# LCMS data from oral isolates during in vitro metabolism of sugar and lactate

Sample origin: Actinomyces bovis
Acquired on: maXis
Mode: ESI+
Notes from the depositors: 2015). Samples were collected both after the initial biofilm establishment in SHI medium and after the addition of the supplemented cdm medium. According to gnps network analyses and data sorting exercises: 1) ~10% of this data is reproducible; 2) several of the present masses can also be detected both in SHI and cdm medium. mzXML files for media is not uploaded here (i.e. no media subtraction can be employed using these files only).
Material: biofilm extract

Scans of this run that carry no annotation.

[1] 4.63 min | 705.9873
644.004; 100%
705.992; 29%
622.039; 20%
645.028; 20%
382.934; 15%
498.977; 15%
292.986; 14%
659.905; 13%
656.474; 13%
484.130; 12%
675.316; 12%
657.820; 12%
367.038; 12%
380.019; 12%
620.764; 12%
563.997; 11%
395.969; 11%
436.079; 11%

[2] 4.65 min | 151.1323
135.103; 100%
134.095; 30%
151.130; 14%
120.080; 13%
136.108; 10%
110.010; 9%
148.112; 6%
105.068; 6%
112.028; 6%
120.017; 6%
132.003; 5%
106.066; 4%
137.111; 4%
121.085; 4%

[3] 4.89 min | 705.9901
644.007; 100%
540.020; 29%
645.009; 24%
197.976; 15%
542.924; 14%
274.972; 12%
705.981; 12%
468.998; 12%
440.065; 12%
510.036; 12%
602.027; 11%
562.395; 11%
430.870; 11%
605.346; 11%
579.088; 10%
431.982; 10%
595.155; 10%
627.406; 10%

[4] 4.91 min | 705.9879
644.008; 100%
602.021; 23%
645.012; 18%
705.978; 17%
367.007; 16%
464.818; 12%
638.647; 12%
646.027; 12%
603.022; 12%
644.092; 11%
321.214; 11%
358.230; 10%
374.911; 10%
397.019; 10%
507.701; 10%
414.022; 9%
464.928; 8%
394.975; 8%

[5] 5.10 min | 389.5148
370.003; 100%
285.910; 89%
320.006; 80%
230.923; 79%
360.007; 73%
360.925; 73%
373.968; 72%
320.984; 71%
149.021; 68%
267.271; 68%
323.974; 68%
325.954; 68%
225.990; 67%
292.911; 67%
120.987; 64%
296.848; 62%
266.888; 61%
276.986; 61%

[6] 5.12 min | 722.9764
644.009; 100%
645.013; 11%
101.002; 10%
603.389; 10%
343.993; 10%
464.480; 10%
632.877; 9%
643.803; 9%
661.905; 9%
416.371; 9%
538.976; 8%
566.912; 8%
625.016; 8%
630.631; 8%
404.157; 8%
576.175; 8%
584.897; 8%
463.952; 8%

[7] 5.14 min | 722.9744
644.012; 100%
645.015; 26%
500.419; 15%
433.373; 13%
457.911; 13%
514.202; 12%
425.854; 12%
469.322; 12%
466.945; 11%
260.865; 11%
312.985; 11%
581.332; 11%
461.178; 10%
493.369; 10%
646.027; 10%
677.945; 10%
524.939; 10%
643.485; 10%

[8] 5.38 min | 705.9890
644.010; 100%
493.396; 16%
645.021; 16%
705.980; 15%
630.471; 14%
574.009; 13%
492.013; 12%
603.029; 12%
685.975; 12%
462.346; 12%
475.846; 11%
373.191; 11%
602.104; 11%
581.999; 10%
644.318; 10%
607.145; 10%
645.061; 9%
232.987; 9%

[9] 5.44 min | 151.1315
135.104; 100%
134.097; 22%
151.130; 16%
120.081; 12%
136.105; 7%
119.072; 5%

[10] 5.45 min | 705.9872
644.011; 100%
602.013; 22%
645.017; 15%
603.394; 14%
549.753; 13%
619.962; 12%
328.987; 12%
467.930; 12%
472.977; 11%
481.904; 10%
590.499; 10%
363.949; 10%
534.426; 9%
648.544; 9%
533.423; 8%
539.975; 8%
635.950; 8%
637.884; 8%

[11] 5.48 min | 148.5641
135.103; 100%
134.095; 44%
124.015; 12%
120.080; 10%
106.003; 9%
132.002; 6%
136.114; 4%
106.064; 4%
111.082; 4%

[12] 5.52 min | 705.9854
644.006; 100%
645.014; 39%
602.018; 21%
603.062; 20%
646.017; 19%
256.002; 18%
444.829; 16%
568.055; 16%
448.063; 15%
616.913; 14%
388.014; 14%
542.016; 13%
625.957; 13%
582.023; 12%
292.983; 12%
497.911; 12%
593.269; 12%
266.917; 12%

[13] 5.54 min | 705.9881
644.010; 100%
645.021; 26%
353.025; 14%
480.337; 13%
403.142; 12%
607.924; 12%
622.034; 11%
630.876; 10%
362.837; 10%
447.823; 9%
477.893; 9%
685.944; 9%
539.013; 9%
361.822; 9%
649.141; 9%
365.138; 9%
646.023; 9%
484.998; 8%

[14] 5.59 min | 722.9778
644.009; 100%
584.089; 18%
467.560; 16%
645.004; 15%
426.930; 13%
692.831; 13%
539.535; 12%
622.021; 11%
325.890; 11%
392.862; 11%
542.868; 11%
594.466; 10%
639.885; 10%
644.101; 10%
366.969; 9%
325.014; 9%
639.120; 8%
625.927; 8%

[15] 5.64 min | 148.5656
135.104; 100%
134.096; 31%
120.080; 11%
106.005; 8%
106.066; 8%
107.063; 6%
99.085; 5%
112.003; 4%
124.014; 4%
91.051; 4%

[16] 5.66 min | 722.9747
644.003; 100%
272.923; 19%
645.006; 18%
567.884; 17%
369.942; 15%
274.929; 13%
386.886; 13%
623.500; 13%
596.973; 13%
474.857; 12%
483.968; 12%
490.337; 12%
612.935; 12%
666.835; 12%
583.455; 12%
646.018; 11%
100.996; 11%
624.534; 11%

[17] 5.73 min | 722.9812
644.009; 100%
645.018; 16%
405.960; 14%
495.007; 14%
419.463; 14%
596.730; 14%
654.095; 13%
216.986; 12%
508.828; 12%
337.967; 12%
608.415; 11%
571.946; 11%
386.839; 10%
423.418; 10%
683.397; 10%
619.907; 9%
595.452; 9%
332.929; 9%

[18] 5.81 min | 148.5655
135.102; 100%
134.097; 29%
132.003; 9%
106.005; 8%
107.069; 6%
120.080; 6%
112.955; 5%
133.954; 5%
146.995; 5%
118.067; 5%
147.029; 5%
142.021; 5%
93.068; 5%
115.027; 5%
106.068; 5%
133.002; 4%
118.990; 4%
123.011; 4%

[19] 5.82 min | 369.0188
349.007; 100%
292.939; 73%
166.939; 58%
151.843; 57%
310.901; 57%
300.898; 53%
229.930; 52%
108.991; 51%
225.903; 51%
347.851; 50%
254.965; 50%
269.941; 48%
247.937; 47%
358.009; 47%
240.965; 47%
339.006; 47%
258.931; 45%
309.965; 45%

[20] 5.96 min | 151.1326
135.104; 100%
134.096; 46%
120.081; 17%
151.130; 16%
136.107; 9%
121.086; 5%
110.009; 5%
122.095; 5%
134.947; 4%

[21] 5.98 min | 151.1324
135.104; 100%
134.095; 34%
151.130; 26%
136.106; 13%
120.080; 9%

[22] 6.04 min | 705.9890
644.010; 100%
645.010; 41%
530.339; 11%
386.440; 11%
618.466; 11%
496.873; 10%
603.036; 10%
703.607; 10%
189.033; 10%
448.093; 9%
280.861; 9%
335.010; 9%
672.078; 9%
504.988; 9%
536.217; 9%
572.770; 8%
646.017; 8%
602.041; 7%

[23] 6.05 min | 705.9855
644.008; 100%
645.022; 30%
705.979; 15%
425.017; 12%
213.942; 12%
475.451; 11%
357.185; 11%
474.957; 9%
308.296; 8%
640.924; 8%
436.291; 8%
535.848; 8%
325.951; 7%
340.089; 7%
500.722; 7%
389.918; 7%
607.896; 7%
411.969; 7%

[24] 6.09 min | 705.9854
644.007; 100%
645.011; 20%
432.761; 12%
547.986; 11%
239.832; 11%
340.959; 11%
705.980; 10%
205.102; 10%
602.034; 10%
646.007; 9%
540.072; 9%
433.399; 9%
541.845; 8%
395.000; 8%
678.936; 8%
552.912; 7%
564.540; 7%
384.900; 7%

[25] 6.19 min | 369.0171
349.004; 100%
256.004; 53%
295.999; 53%
188.912; 51%
332.930; 51%
339.986; 46%
147.111; 45%
283.117; 44%
254.918; 42%
326.907; 41%
253.915; 40%
270.971; 40%
338.004; 40%
160.989; 39%
352.117; 39%
276.046; 39%
288.984; 39%
350.011; 39%

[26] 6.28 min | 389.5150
348.997; 100%
215.883; 70%
355.344; 68%
321.375; 64%
360.007; 61%
295.920; 60%
214.919; 53%
328.983; 53%
317.924; 52%
266.112; 50%
332.948; 50%
332.044; 49%
131.000; 48%
256.974; 48%
340.937; 48%
320.096; 47%
301.140; 45%
219.981; 45%

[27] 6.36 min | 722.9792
644.006; 100%
354.868; 15%
489.888; 12%
646.037; 12%
352.924; 10%
645.010; 10%
538.413; 9%
433.908; 9%
557.757; 9%
622.035; 9%
518.005; 8%
562.037; 8%
569.963; 8%
677.858; 8%
681.978; 8%
278.024; 8%
363.937; 8%
525.898; 8%

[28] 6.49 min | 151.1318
135.104; 100%
134.097; 34%
136.107; 17%
151.131; 17%
120.080; 15%
135.138; 5%
95.081; 5%

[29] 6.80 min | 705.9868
644.011; 100%
378.980; 17%
645.022; 16%
646.026; 16%
476.911; 14%
645.876; 14%
347.020; 13%
529.377; 13%
705.985; 12%
385.228; 12%
433.908; 11%
459.753; 10%
471.787; 10%
351.826; 10%
590.853; 10%
599.412; 10%
536.853; 10%
498.569; 9%

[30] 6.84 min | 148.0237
135.104; 100%
134.095; 76%
132.004; 14%
120.079; 13%
122.095; 8%
122.016; 8%
105.014; 7%
124.013; 6%
135.053; 6%
118.060; 6%
106.005; 5%
110.007; 5%
130.010; 5%
136.107; 4%
121.087; 4%
107.073; 4%
98.955; 4%

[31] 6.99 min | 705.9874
644.008; 100%
645.007; 34%
602.028; 23%
563.525; 18%
461.940; 17%
240.005; 14%
409.960; 13%
430.950; 12%
414.133; 12%
664.889; 12%
286.031; 11%
652.163; 11%
393.372; 11%
626.834; 11%
566.988; 11%
643.026; 10%
605.925; 10%
462.839; 10%

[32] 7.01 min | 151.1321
135.104; 100%
134.096; 43%
151.130; 25%
136.106; 17%
120.081; 12%
121.087; 4%

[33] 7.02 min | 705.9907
644.009; 100%
705.981; 15%
645.022; 15%
602.010; 13%
620.884; 11%
553.348; 10%
364.998; 10%
618.011; 10%
520.000; 9%
599.963; 8%
658.940; 8%
311.860; 8%
579.990; 7%
618.912; 7%
491.895; 7%
502.358; 7%
582.016; 7%
564.544; 7%

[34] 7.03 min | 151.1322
135.104; 100%
134.097; 32%
151.130; 22%
120.081; 8%
136.107; 6%
132.002; 4%

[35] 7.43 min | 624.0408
622.029; 100%
540.004; 10%
393.970; 5%
558.013; 5%
477.987; 5%
475.993; 4%

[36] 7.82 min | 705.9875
644.010; 100%
645.017; 39%
423.975; 18%
629.492; 15%
496.877; 15%
437.027; 14%
350.871; 13%
622.044; 13%
266.079; 12%
647.004; 12%
487.051; 11%
621.881; 11%
446.922; 11%
437.847; 10%
508.967; 10%
514.952; 10%
342.950; 10%
586.887; 10%

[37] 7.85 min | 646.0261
644.009; 100%
646.019; 11%

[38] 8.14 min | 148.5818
135.104; 100%
134.097; 38%
120.080; 14%
136.105; 7%
106.004; 7%
124.016; 5%

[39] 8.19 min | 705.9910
644.010; 100%
645.006; 20%
582.014; 17%
622.056; 17%
626.983; 15%
461.474; 14%
502.933; 14%
645.350; 13%
533.469; 13%
515.381; 13%
107.967; 12%
435.772; 12%
517.991; 12%
188.912; 12%
679.107; 12%
241.957; 11%
601.875; 11%
704.003; 10%

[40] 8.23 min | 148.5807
135.104; 100%
134.097; 54%
106.004; 10%
120.079; 8%
124.012; 6%
136.110; 5%
132.002; 4%

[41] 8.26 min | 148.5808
135.104; 100%
134.095; 23%
120.080; 13%
136.109; 5%
124.014; 4%

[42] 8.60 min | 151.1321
135.104; 100%
134.096; 29%
120.079; 15%
151.130; 15%
136.107; 7%

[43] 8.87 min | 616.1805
616.175; 100%
557.161; 60%
558.169; 34%
614.174; 23%
382.001; 13%
497.934; 13%
372.066; 13%
343.928; 13%
403.662; 12%
534.808; 12%
497.352; 12%
526.898; 12%
570.672; 12%
443.135; 12%
502.982; 12%
251.933; 11%
350.901; 11%
381.935; 11%

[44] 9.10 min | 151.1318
135.103; 100%
134.096; 38%
151.131; 25%
120.079; 17%
136.108; 15%

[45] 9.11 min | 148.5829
135.104; 100%
134.096; 23%
120.080; 5%

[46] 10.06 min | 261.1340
165.969; 100%
219.135; 87%
222.178; 86%
200.922; 83%
133.924; 82%
240.199; 80%
239.044; 76%
216.922; 69%
130.081; 65%
180.956; 62%
232.939; 58%
238.955; 56%
203.140; 52%
214.073; 52%
259.277; 51%
193.929; 42%

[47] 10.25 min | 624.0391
622.030; 100%
540.005; 14%
558.014; 8%
477.990; 6%
393.972; 6%
455.988; 5%
475.994; 5%
331.952; 4%

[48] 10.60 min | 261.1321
261.131; 100%
116.932; 13%
179.033; 13%
256.066; 12%
219.961; 11%
236.947; 10%
142.972; 10%
193.005; 9%
238.946; 9%
219.981; 9%
222.180; 9%
158.925; 8%
233.103; 5%

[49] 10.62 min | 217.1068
217.105; 100%
128.984; 13%
128.062; 11%
199.860; 10%
112.926; 10%
205.133; 10%
151.941; 10%
178.903; 9%
215.126; 9%
200.097; 8%
174.959; 6%

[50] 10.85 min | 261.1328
261.133; 100%
203.140; 12%
164.059; 11%
259.088; 9%
136.082; 9%
192.938; 9%
178.991; 9%
179.961; 9%
156.135; 8%
177.129; 8%
167.040; 7%
259.117; 7%
151.055; 7%
242.878; 6%
140.897; 5%

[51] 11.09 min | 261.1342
160.992; 100%
212.942; 90%
242.023; 89%
203.137; 76%
254.943; 76%
97.097; 75%
195.039; 72%
189.088; 66%
259.094; 66%
194.004; 59%
189.866; 55%
223.029; 55%
233.124; 45%

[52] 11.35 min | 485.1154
485.116; 100%
472.744; 17%
422.780; 16%
339.172; 15%
371.046; 14%
445.770; 13%
428.524; 13%
309.864; 12%
378.044; 12%
257.923; 11%
350.890; 11%
468.797; 11%
483.230; 11%
300.881; 11%
462.942; 10%
483.571; 10%
280.989; 10%
123.938; 10%

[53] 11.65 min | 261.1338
261.132; 100%
238.946; 14%
158.918; 12%
179.948; 12%
250.105; 11%
203.143; 9%
128.948; 9%
259.280; 8%
218.864; 8%
236.874; 8%
216.916; 7%
240.193; 7%
259.120; 5%

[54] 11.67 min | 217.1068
217.106; 100%
203.140; 11%
146.997; 11%
156.965; 10%
185.989; 10%
101.953; 9%
118.966; 8%
134.065; 8%
97.997; 8%
215.135; 5%
189.047; 5%

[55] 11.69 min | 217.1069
217.105; 100%
194.968; 11%
117.959; 11%
175.990; 10%
158.099; 9%
212.977; 8%
214.922; 8%
211.209; 7%
160.982; 7%
186.921; 5%

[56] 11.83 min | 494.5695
407.719; 100%
150.127; 92%
491.374; 83%
435.868; 73%
389.855; 68%
206.939; 67%
450.282; 67%
220.903; 64%
354.902; 63%
492.288; 63%
303.895; 62%
399.984; 60%
414.887; 60%
242.289; 56%
423.799; 56%
262.920; 54%
336.794; 54%
304.902; 53%

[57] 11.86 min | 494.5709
494.564; 100%
407.907; 15%
242.289; 14%
288.939; 12%
444.746; 12%
194.931; 11%
312.152; 11%
246.917; 11%
470.738; 11%
408.764; 10%
219.999; 10%
357.855; 10%
137.096; 10%
373.111; 9%
288.913; 8%
392.244; 8%
452.286; 8%
427.162; 8%

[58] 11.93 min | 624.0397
622.028; 100%
540.006; 10%
477.989; 6%
393.970; 6%
558.019; 5%
455.984; 4%
413.977; 4%

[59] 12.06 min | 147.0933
135.106; 100%
134.094; 57%
123.964; 46%
106.003; 33%
121.965; 20%
131.962; 19%
109.988; 17%
78.997; 16%
105.955; 16%
131.059; 16%
147.090; 16%
120.080; 15%
124.021; 15%
136.112; 15%
103.954; 12%
132.970; 10%
104.959; 8%

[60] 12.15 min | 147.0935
135.104; 100%
134.098; 46%
105.952; 17%
136.109; 16%
103.057; 16%
133.960; 14%
123.965; 14%
121.966; 14%
106.001; 12%
124.013; 11%
104.009; 10%
128.955; 10%
94.069; 9%
125.987; 8%
104.051; 7%
